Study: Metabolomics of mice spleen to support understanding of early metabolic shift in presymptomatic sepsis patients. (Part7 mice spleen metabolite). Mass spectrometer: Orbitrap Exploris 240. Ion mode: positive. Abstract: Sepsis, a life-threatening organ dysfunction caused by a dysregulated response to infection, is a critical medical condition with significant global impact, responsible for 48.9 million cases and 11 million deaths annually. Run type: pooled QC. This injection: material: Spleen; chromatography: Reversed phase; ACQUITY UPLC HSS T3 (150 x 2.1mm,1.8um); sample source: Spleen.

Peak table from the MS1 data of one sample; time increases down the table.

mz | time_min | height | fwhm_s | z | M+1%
804.455 | 5.77 | 6.2e5 | 3 | - | -
788.651 | 5.77 | 5.5e5 | 3 | - | -
802.663 | 5.77 | 5.4e5 | 3 | - | -
810.643 | 5.77 | 5.4e5 | 3 | - | -
666.384 | 5.77 | 5.2e5 | 3 | - | -
311.124 | 5.77 | 5.1e5 | 3 | - | -
810.844 | 5.77 | 4.9e5 | 3 | - | -
233.095 | 5.77 | 4.5e5 | 3 | - | -
810.443 | 5.77 | 4.4e5 | 3 | - | -
788.851 | 5.77 | 3.8e5 | 3 | - | -
810.242 | 5.77 | 3.6e5 | 3 | - | -
456.293 | 5.77 | 3.6e5 | 3 | - | -
494.264 | 5.77 | 3.6e5 | 3 | - | -
802.862 | 5.77 | 3.5e5 | 3 | - | -
803.062 | 5.77 | 3.4e5 | 3 | - | -
88.852 | 5.77 | 3.1e5 | 3 | - | -
495.268 | 5.77 | 3.0e5 | 3 | - | -
316.187 | 5.77 | 2.8e5 | 8 | - | -
283.126 | 5.78 | 8.3e5 | 3 | - | -
788.050 | 5.78 | 3.5e5 | 3 | - | -
301.116 | 5.78 | 3.4e5 | 9 | - | -
359.228 | 5.78 | 2.9e5 | 3 | - | -
322.229 | 5.78 | 2.8e5 | 3 | - | -
333.724 | 5.78 | 2.8e5 | 3 | - | -
595.325 | 5.79 | 1.2e6 | 3 | 2 | 64
373.208 | 5.79 | 8.4e5 | 3 | - | -
412.219 | 5.79 | 8.2e5 | 3 | - | -
360.213 | 5.79 | 5.7e5 | 3 | - | -
567.294 | 5.79 | 4.8e5 | 3 | - | -
393.225 | 5.79 | 4.4e5 | 3 | - | -
358.172 | 5.79 | 3.2e5 | 3 | - | -
615.145 | 5.79 | 3.1e5 | 4 | - | -
446.273 | 5.79 | 3.0e5 | 3 | - | -
259.105 | 5.80 | 2.2e6 | 3 | 1 | 13
473.239 | 5.80 | 1.7e6 | 2 | - | -
282.142 | 5.80 | 1.7e6 | 5 | 1 | 12
242.100 | 5.80 | 1.5e6 | 3 | - | -
352.187 | 5.80 | 3.8e5 | 3 | - | -
290.171 | 5.80 | 3.7e5 | 3 | - | -
269.160 | 5.80 | 3.7e5 | 5 | - | -
275.079 | 5.80 | 3.4e5 | 3 | - | -
487.275 | 5.80 | 3.4e5 | 3 | - | -
202.107 | 5.80 | 2.8e5 | 3 | - | -
404.229 | 5.81 | 1.5e6 | 3 | 1 | 23
240.079 | 5.81 | 9.8e5 | 3 | - | -
333.156 | 5.81 | 8.8e5 | 3 | - | -
643.341 | 5.81 | 5.3e5 | 3 | - | -
136.076 | 5.82 | 1.9e6 | 3 | - | -
218.079 | 5.82 | 1.1e6 | 3 | - | -
460.751 | 5.82 | 1.0e6 | 3 | 2 | 54
137.060 | 5.82 | 1.0e6 | 3 | - | -
379.197 | 5.82 | 6.5e5 | 3 | - | -
636.337 | 5.82 | 6.0e5 | 3 | 3 | 64
464.275 | 5.82 | 5.8e5 | 3 | - | -
104.053 | 5.82 | 4.7e5 | 3 | - | -
927.043 | 5.82 | 4.6e5 | 3 | - | -
626.026 | 5.82 | 4.1e5 | 3 | - | -
331.198 | 5.82 | 4.0e5 | 3 | - | -
384.115 | 5.82 | 3.7e5 | 3 | - | -
528.266 | 5.82 | 3.6e5 | 3 | - | -
388.219 | 5.82 | 3.6e5 | 3 | - | -
404.193 | 5.83 | 1.6e6 | 3 | - | -
400.198 | 5.83 | 1.4e6 | 6 | 1 | 24
288.192 | 5.83 | 6.3e5 | 5 | - | -
666.116 | 5.83 | 5.2e5 | 3 | - | -
414.253 | 5.83 | 5.0e5 | 3 | 2 | 50
666.366 | 5.83 | 4.5e5 | 3 | - | -
705.391 | 5.83 | 4.3e5 | 3 | 3 | 139
665.864 | 5.83 | 3.3e5 | 3 | - | -
696.715 | 5.83 | 2.7e5 | 3 | 3 | 140
429.229 | 5.83 | 2.7e5 | 5 | - | -
206.139 | 5.83 | 2.7e5 | 5 | - | -
782.653 | 5.84 | 2.6e6 | 3 | - | -
297.145 | 5.84 | 1.6e6 | 3 | - | -
782.854 | 5.84 | 1.5e6 | 3 | - | -
143.118 | 5.84 | 1.5e6 | 3 | - | -
782.052 | 5.84 | 1.3e6 | 3 | 1 | 56
468.275 | 5.84 | 8.4e5 | 4 | 2 | 53
211.105 | 5.84 | 8.0e5 | 3 | - | -
460.277 | 5.84 | 5.8e5 | 3 | - | -
919.046 | 5.84 | 5.6e5 | 3 | 2 | 93
398.228 | 5.84 | 4.8e5 | 3 | - | -
460.026 | 5.84 | 4.6e5 | 3 | - | -
384.717 | 5.84 | 4.3e5 | 6 | 2 | 48
631.006 | 5.84 | 4.1e5 | 3 | - | -
171.113 | 5.84 | 3.9e5 | 3 | - | -
342.156 | 5.84 | 3.5e5 | 3 | - | -
254.094 | 5.84 | 3.2e5 | 3 | - | -
793.232 | 5.84 | 3.1e5 | 3 | - | -
652.045 | 5.84 | 3.0e5 | 3 | 3 | 80
327.724 | 5.84 | 2.7e5 | 4 | - | -
247.129 | 5.85 | 2.3e6 | 3 | - | -
431.219 | 5.85 | 2.0e6 | 3 | 2 | 46
425.239 | 5.85 | 1.7e6 | 3 | - | -
245.090 | 5.85 | 1.1e6 | 3 | - | -
308.158 | 5.85 | 8.8e5 | 4 | - | -
300.155 | 5.85 | 5.2e5 | 3 | - | -
802.462 | 5.85 | 5.2e5 | 3 | - | -
413.237 | 5.85 | 3.5e5 | 2 | - | -
861.431 | 5.85 | 3.2e5 | 3 | - | -
185.128 | 5.86 | 2.3e6 | 3 | - | -
661.321 | 5.86 | 2.0e6 | 3 | - | -
303.064 | 5.86 | 9.0e5 | 3 | - | -
204.136 | 5.86 | 8.7e5 | 3 | - | -
459.190 | 5.86 | 8.0e5 | 2 | - | -
104.071 | 5.86 | 7.8e5 | 3 | - | -
241.095 | 5.86 | 7.5e5 | 3 | - | -
802.863 | 5.86 | 6.9e5 | 3 | - | -
802.662 | 5.86 | 6.9e5 | 3 | - | -
401.287 | 5.86 | 6.4e5 | 3 | - | -
320.164 | 5.86 | 6.1e5 | 3 | - | -
595.344 | 5.86 | 5.8e5 | 3 | - | -
853.162 | 5.86 | 5.7e5 | 3 | 3 | 138
886.843 | 5.86 | 5.4e5 | 3 | 3 | 170
803.063 | 5.86 | 4.6e5 | 3 | - | -
510.290 | 5.86 | 3.7e5 | 3 | - | -
217.118 | 5.86 | 3.5e5 | 3 | - | -
768.426 | 5.86 | 3.0e5 | 3 | - | -
344.181 | 5.86 | 2.7e5 | 5 | - | -
642.044 | 5.87 | 2.2e6 | 4 | 3 | 113
274.176 | 5.87 | 1.2e6 | 3 | - | -
459.748 | 5.87 | 3.7e5 | 3 | - | -
655.465 | 5.87 | 3.3e5 | 3 | - | -
399.272 | 5.87 | 3.0e5 | 3 | - | -
357.747 | 5.87 | 2.8e5 | 5 | - | -
255.131 | 5.89 | 2.3e6 | 3 | 1 | 11
435.281 | 5.89 | 1.1e6 | 3 | - | -
502.257 | 5.89 | 9.8e5 | 3 | 2 | 39
585.851 | 5.89 | 7.8e5 | 3 | 2 | 70
290.171 | 5.89 | 7.8e5 | 3 | - | -
457.263 | 5.89 | 7.1e5 | 3 | - | -
215.139 | 5.89 | 6.7e5 | 3 | - | -
531.775 | 5.89 | 5.7e5 | 3 | - | -
235.111 | 5.89 | 4.2e5 | 3 | - | -
312.153 | 5.89 | 4.2e5 | 2 | - | -
502.298 | 5.89 | 3.8e5 | 3 | - | -
306.145 | 5.90 | 1.8e6 | 3 | - | -
384.772 | 5.90 | 1.5e6 | 3 | 2 | 47
381.211 | 5.90 | 9.2e5 | 3 | - | -
256.850 | 5.90 | 5.4e5 | 3 | - | -
438.255 | 5.90 | 4.3e5 | 3 | - | -
187.144 | 5.90 | 3.4e5 | 3 | - | -
604.349 | 5.90 | 3.4e5 | 3 | 3 | 87
415.255 | 5.90 | 3.1e5 | 2 | - | -
312.192 | 5.90 | 3.0e5 | 3 | - | -
424.699 | 5.91 | 2.4e6 | 3 | 2 | 41
281.099 | 5.91 | 1.8e6 | 3 | - | -
333.192 | 5.91 | 1.0e6 | 3 | 1 | 19
547.809 | 5.91 | 9.8e5 | 3 | 2 | 57
544.323 | 5.91 | 7.7e5 | 3 | 2 | 62
730.386 | 5.91 | 7.0e5 | 3 | 3 | 101
300.192 | 5.91 | 4.8e5 | 5 | - | -
393.213 | 5.91 | 4.5e5 | 3 | - | -
550.116 | 5.91 | 4.0e5 | 3 | - | -
528.788 | 5.91 | 3.7e5 | 3 | 2 | 73
628.688 | 5.91 | 2.9e5 | 3 | 3 | 107
792.249 | 5.92 | 2.8e6 | 4 | 1 | 5
792.048 | 5.92 | 2.7e6 | 3 | 1 | 12
792.449 | 5.92 | 2.3e6 | 3 | - | -
660.208 | 5.92 | 2.0e6 | 3 | 3 | 94
792.650 | 5.92 | 1.5e6 | 4 | - | -
594.026 | 5.92 | 1.3e6 | 3 | 3 | 81
791.848 | 5.92 | 1.2e6 | 4 | 1 | 56
660.042 | 5.92 | 1.0e6 | 3 | 3 | 179
320.124 | 5.92 | 9.8e5 | 3 | - | -
734.743 | 5.92 | 6.5e5 | 3 | 3 | 109
253.128 | 5.92 | 6.0e5 | 3 | - | -
318.202 | 5.92 | 5.4e5 | 3 | - | -
669.363 | 5.92 | 3.3e5 | 6 | 1 | 27
269.160 | 5.92 | 3.2e5 | 3 | - | -
304.187 | 5.93 | 6.7e5 | 5 | 1 | 17
436.237 | 5.93 | 5.5e5 | 5 | 2 | 51
795.052 | 5.93 | 5.2e5 | 3 | - | -
795.253 | 5.93 | 4.8e5 | 3 | - | -
330.179 | 5.93 | 4.5e5 | 3 | - | -
326.169 | 5.93 | 3.3e5 | 5 | - | -
393.266 | 5.93 | 3.2e5 | 4 | 2 | 44
794.650 | 5.93 | 2.8e5 | 4 | 1 | 44
439.224 | 5.94 | 2.2e6 | 3 | 2 | 45
304.150 | 5.94 | 1.6e6 | 3 | - | -
466.273 | 5.94 | 1.0e6 | 3 | 2 | 49
345.145 | 5.94 | 8.5e5 | 3 | 1 | 20
276.181 | 5.94 | 8.3e5 | 3 | - | -
794.852 | 5.94 | 4.7e5 | 4 | - | -
662.545 | 5.94 | 4.0e5 | 5 | 3 | 98
795.453 | 5.94 | 3.7e5 | 3 | - | -
810.798 | 5.94 | 3.1e5 | 3 | - | -
159.102 | 5.94 | 2.8e5 | 3 | - | -
662.377 | 5.94 | 2.7e5 | 3 | 3 | 187
253.152 | 5.95 | 1.6e6 | 3 | - | -
313.122 | 5.95 | 1.5e6 | 4 | 1 | 14
261.090 | 5.95 | 1.3e6 | 3 | - | -
365.182 | 5.95 | 9.7e5 | 4 | 2 | 34
476.248 | 5.95 | 7.8e5 | 3 | - | -
328.187 | 5.95 | 3.4e5 | 3 | - | -
380.229 | 5.95 | 3.1e5 | 3 | - | -
246.091 | 5.95 | 3.0e5 | 3 | - | -
316.073 | 5.95 | 2.7e5 | 3 | - | -
442.748 | 5.96 | 1.4e6 | 3 | 2 | 50
199.144 | 5.96 | 1.4e6 | 3 | - | -
310.174 | 5.96 | 1.3e6 | 3 | - | -
357.213 | 5.96 | 3.8e5 | 3 | - | -
623.371 | 5.96 | 3.6e5 | 3 | - | -
361.198 | 5.97 | 1.5e6 | 3 | - | -
462.288 | 5.97 | 1.4e6 | 3 | 2 | 59
325.139 | 5.97 | 8.0e5 | 3 | - | -
334.161 | 5.97 | 6.3e5 | 3 | - | -
580.691 | 5.97 | 5.7e5 | 3 | 3 | 95
837.447 | 5.97 | 4.5e5 | 3 | - | -
369.213 | 5.97 | 4.4e5 | 3 | - | -
556.310 | 5.97 | 4.2e5 | 3 | 3 | 109
330.202 | 5.97 | 4.1e5 | 8 | - | -
692.371 | 5.97 | 3.5e5 | 3 | 3 | 141
283.126 | 5.99 | 1.5e6 | 3 | - | -
689.027 | 5.99 | 1.4e6 | 3 | 3 | 80
678.381 | 5.99 | 1.3e6 | 3 | 3 | 117
74.599 | 5.99 | 1.2e6 | 2 | - | -
74.562 | 5.99 | 1.1e6 | 2 | - | -
504.294 | 5.99 | 1.1e6 | 3 | - | -
463.781 | 5.99 | 8.8e5 | 3 | 2 | 37
670.320 | 5.99 | 7.4e5 | 3 | 2 | 57
355.905 | 5.99 | 6.9e5 | 3 | - | -
333.143 | 5.99 | 6.5e5 | 3 | - | -
483.256 | 5.99 | 6.5e5 | 3 | 1 | 23
463.530 | 5.99 | 6.4e5 | 3 | 2 | 70
688.693 | 5.99 | 5.7e5 | 3 | - | -
197.129 | 5.99 | 5.6e5 | 3 | - | -
433.302 | 5.99 | 3.8e5 | 3 | - | -
465.780 | 5.99 | 3.2e5 | 5 | - | -
361.069 | 5.99 | 3.1e5 | 3 | - | -
441.199 | 5.99 | 3.1e5 | 3 | - | -
246.145 | 5.99 | 3.0e5 | 4 | - | -
521.282 | 5.99 | 2.7e5 | 4 | - | -
517.272 | 5.99 | 2.7e5 | 2 | - | -
405.271 | 6.00 | 2.4e6 | 2 | - | -
225.121 | 6.00 | 2.1e6 | 3 | - | -
255.132 | 6.00 | 1.3e6 | 3 | - | -
332.218 | 6.00 | 9.2e5 | 3 | - | -
215.139 | 6.00 | 6.6e5 | 3 | - | -
654.351 | 6.00 | 6.2e5 | 3 | - | -
120.065 | 6.00 | 5.5e5 | 3 | - | -
405.680 | 6.00 | 5.3e5 | 3 | - | -
362.164 | 6.01 | 2.0e6 | 3 | 2 | 37
507.269 | 6.01 | 9.7e5 | 3 | 2 | 54
256.175 | 6.01 | 8.0e5 | 3 | - | -
133.086 | 6.01 | 5.6e5 | 3 | - | -
645.394 | 6.01 | 4.7e5 | 3 | - | -
458.746 | 6.01 | 4.1e5 | 3 | - | -
415.219 | 6.01 | 3.8e5 | 3 | - | -
723.321 | 6.01 | 3.5e5 | 3 | - | -
359.229 | 6.01 | 3.2e5 | 6 | - | -
219.134 | 6.02 | 2.4e6 | 3 | - | -
269.111 | 6.02 | 1.3e6 | 3 | - | -
229.118 | 6.02 | 1.3e6 | 3 | - | -
201.123 | 6.02 | 9.9e5 | 3 | - | -
274.213 | 6.02 | 9.7e5 | 3 | - | -
595.016 | 6.02 | 8.3e5 | 3 | 3 | 87
646.715 | 6.02 | 7.3e5 | 3 | 3 | 114
371.265 | 6.02 | 7.3e5 | 3 | - | -
304.187 | 6.02 | 5.8e5 | 5 | - | -
269.096 | 6.02 | 5.3e5 | 3 | - | -
347.054 | 6.02 | 3.6e5 | 3 | - | -
712.147 | 6.02 | 2.9e5 | 3 | - | -
708.404 | 6.03 | 1.6e6 | 3 | 1 | 43
302.207 | 6.03 | 1.4e6 | 4 | 1 | 16
576.343 | 6.03 | 1.2e6 | 3 | 3 | 65
521.552 | 6.03 | 1.0e6 | 3 | - | -
334.140 | 6.03 | 1.0e6 | 3 | - | -
521.302 | 6.03 | 5.5e5 | 3 | 2 | 80
526.361 | 6.03 | 3.8e5 | 3 | - | -
324.190 | 6.03 | 3.6e5 | 5 | - | -
450.215 | 6.03 | 3.1e5 | 3 | - | -
877.442 | 6.03 | 3.0e5 | 4 | - | -
187.108 | 6.03 | 3.0e5 | 6 | - | -
351.243 | 6.03 | 2.8e5 | 7 | - | -
744.087 | 6.04 | 8.3e5 | 3 | 3 | 119
221.095 | 6.04 | 6.3e5 | 3 | - | -
345.213 | 6.04 | 6.2e5 | 4 | - | -
581.869 | 6.04 | 4.8e5 | 3 | - | -
373.244 | 6.04 | 4.3e5 | 3 | - | -
391.730 | 6.04 | 3.4e5 | 3 | - | -
257.093 | 6.05 | 2.4e6 | 3 | - | -
292.133 | 6.05 | 1.9e6 | 3 | - | -
218.085 | 6.05 | 1.1e6 | 3 | - | -
104.053 | 6.05 | 1.0e6 | 3 | - | -
296.158 | 6.05 | 9.8e5 | 3 | - | -
310.140 | 6.05 | 8.9e5 | 3 | - | -
654.358 | 6.05 | 8.6e5 | 3 | 1 | 46
661.360 | 6.05 | 4.5e5 | 3 | - | -
428.785 | 6.05 | 4.4e5 | 3 | - | -
488.320 | 6.05 | 4.1e5 | 3 | - | -
172.079 | 6.05 | 3.9e5 | 3 | - | -
591.350 | 6.05 | 3.8e5 | 3 | - | -
502.323 | 6.05 | 3.8e5 | 3 | - | -
452.284 | 6.05 | 3.6e5 | 3 | - | -
364.226 | 6.05 | 3.3e5 | 3 | - | -
416.230 | 6.05 | 3.2e5 | 3 | - | -
368.229 | 6.05 | 3.2e5 | 3 | - | -
677.327 | 6.05 | 2.9e5 | 3 | - | -
398.719 | 6.05 | 2.8e5 | 3 | - | -
516.777 | 6.06 | 2.7e6 | 3 | 2 | 52
275.100 | 6.06 | 2.5e6 | 3 | - | -
596.775 | 6.06 | 1.4e6 | 3 | 2 | 63
681.404 | 6.06 | 1.2e6 | 3 | 1 | 37
260.160 | 6.06 | 1.1e6 | 3 | - | -
410.227 | 6.06 | 1.1e6 | 3 | 2 | 41
499.785 | 6.06 | 9.7e5 | 3 | 2 | 46
456.766 | 6.06 | 7.9e5 | 3 | 2 | 39
643.339 | 6.06 | 7.1e5 | 2 | - | -
641.361 | 6.06 | 6.6e5 | 3 | 1 | 44
189.106 | 6.06 | 6.6e5 | 3 | - | -
652.367 | 6.06 | 5.9e5 | 3 | 3 | 109
282.120 | 6.06 | 5.5e5 | 3 | - | -
629.368 | 6.06 | 4.6e5 | 2 | - | -
321.185 | 6.06 | 4.2e5 | 3 | - | -
621.043 | 6.06 | 3.9e5 | 3 | 3 | 67
541.298 | 6.06 | 3.4e5 | 4 | - | -
207.113 | 6.06 | 3.3e5 | 3 | - | -
377.714 | 6.06 | 2.9e5 | 3 | - | -
633.359 | 6.07 | 2.0e6 | 3 | 3 | 93
491.260 | 6.07 | 2.0e6 | 3 | - | -
350.171 | 6.07 | 1.4e6 | 4 | 1 | 16
166.086 | 6.07 | 8.9e5 | 4 | - | -
435.271 | 6.07 | 7.4e5 | 3 | - | -
292.171 | 6.07 | 6.6e5 | 3 | 2 | 51
407.265 | 6.07 | 6.5e5 | 3 | - | -
694.376 | 6.07 | 6.2e5 | 3 | 2 | 57
583.336 | 6.07 | 5.7e5 | 3 | - | -
817.947 | 6.07 | 5.6e5 | 3 | 2 | 106
657.038 | 6.07 | 4.1e5 | 3 | 3 | 126
490.744 | 6.07 | 4.1e5 | 3 | - | -
376.725 | 6.07 | 4.1e5 | 3 | - | -
416.287 | 6.07 | 3.5e5 | 4 | - | -
686.360 | 6.07 | 3.5e5 | 4 | 2 | 78
189.123 | 6.07 | 3.3e5 | 3 | - | -
423.260 | 6.07 | 2.8e5 | 3 | - | -
302.111 | 6.08 | 2.6e6 | 3 | - | -
700.069 | 6.08 | 2.1e6 | 5 | 3 | 108
543.387 | 6.08 | 1.9e6 | 3 | 1 | 30
302.219 | 6.08 | 1.9e6 | 3 | - | -
263.103 | 6.08 | 1.2e6 | 3 | - | -
675.727 | 6.08 | 1.2e6 | 3 | 3 | 98
116.071 | 6.08 | 1.1e6 | 16 | - | -
638.031 | 6.08 | 8.8e5 | 3 | 3 | 127
413.240 | 6.08 | 7.6e5 | 4 | - | -
546.304 | 6.08 | 6.1e5 | 3 | - | -
580.682 | 6.08 | 4.3e5 | 3 | - | -
344.182 | 6.08 | 3.8e5 | 4 | - | -
556.798 | 6.08 | 3.3e5 | 3 | - | -
356.175 | 6.08 | 3.0e5 | 3 | - | -
620.374 | 6.08 | 2.8e5 | 3 | 3 | 78
300.199 | 6.10 | 1.1e6 | 3 | 2 | 32
371.229 | 6.10 | 9.9e5 | 4 | 1 | 17
743.372 | 6.10 | 9.8e5 | 3 | 1 | 48
347.208 | 6.10 | 8.2e5 | 3 | - | -
251.137 | 6.10 | 5.2e5 | 16 | - | -
318.202 | 6.10 | 2.9e5 | 3 | - | -
430.266 | 6.10 | 2.9e5 | 5 | - | -
630.863 | 6.11 | 2.9e6 | 3 | 2 | 67
354.200 | 6.11 | 2.7e6 | 3 | 1 | 19
213.160 | 6.11 | 2.7e6 | 3 | - | -
378.202 | 6.11 | 2.0e6 | 6 | 1 | 18
420.911 | 6.11 | 1.8e6 | 3 | 3 | 83
603.574 | 6.11 | 1.4e6 | 3 | 2 | 37
599.391 | 6.11 | 1.1e6 | 4 | 1 | 39
603.323 | 6.11 | 1.1e6 | 3 | 2 | 72
532.254 | 6.11 | 1.1e6 | 3 | 2 | 60
758.408 | 6.11 | 9.7e5 | 2 | 3 | 104
560.366 | 6.11 | 9.5e5 | 3 | - | -
314.207 | 6.11 | 9.0e5 | 5 | - | -
804.095 | 6.11 | 8.7e5 | 3 | 3 | 161
318.148 | 6.11 | 8.2e5 | 3 | - | -
597.329 | 6.11 | 7.0e5 | 3 | - | -
419.752 | 6.11 | 4.5e5 | 3 | 2 | 38
405.727 | 6.11 | 3.6e5 | 5 | - | -
613.799 | 6.11 | 3.5e5 | 3 | 2 | 59
413.222 | 6.11 | 3.2e5 | 3 | - | -
279.080 | 6.11 | 2.9e5 | 3 | - | -
400.184 | 6.11 | 2.9e5 | 5 | - | -
506.299 | 6.11 | 2.8e5 | 3 | - | -
359.265 | 6.12 | 2.8e6 | 3 | 1 | 15
247.165 | 6.12 | 1.8e6 | 3 | - | -
261.144 | 6.12 | 1.6e6 | 3 | - | -
525.056 | 6.12 | 1.2e6 | 3 | 2 | 38
892.517 | 6.12 | 1.0e6 | 3 | - | -
277.118 | 6.12 | 7.0e5 | 3 | - | -
316.127 | 6.12 | 6.3e5 | 3 | - | -
435.224 | 6.12 | 5.5e5 | 3 | - | -
744.099 | 6.12 | 5.1e5 | 3 | - | -
498.741 | 6.12 | 5.1e5 | 2 | - | -
892.718 | 6.12 | 5.0e5 | 3 | - | -
487.324 | 6.12 | 4.6e5 | 3 | - | -
185.165 | 6.12 | 3.8e5 | 3 | - | -
500.294 | 6.12 | 3.2e5 | 6 | 2 | 42
724.413 | 6.12 | 3.1e5 | 3 | - | -
893.119 | 6.12 | 2.8e5 | 3 | - | -
223.108 | 6.13 | 2.7e6 | 3 | - | -
699.405 | 6.13 | 2.3e6 | 3 | 3 | 86
666.383 | 6.13 | 1.5e6 | 3 | 3 | 90
524.806 | 6.13 | 9.6e5 | 3 | 2 | 92
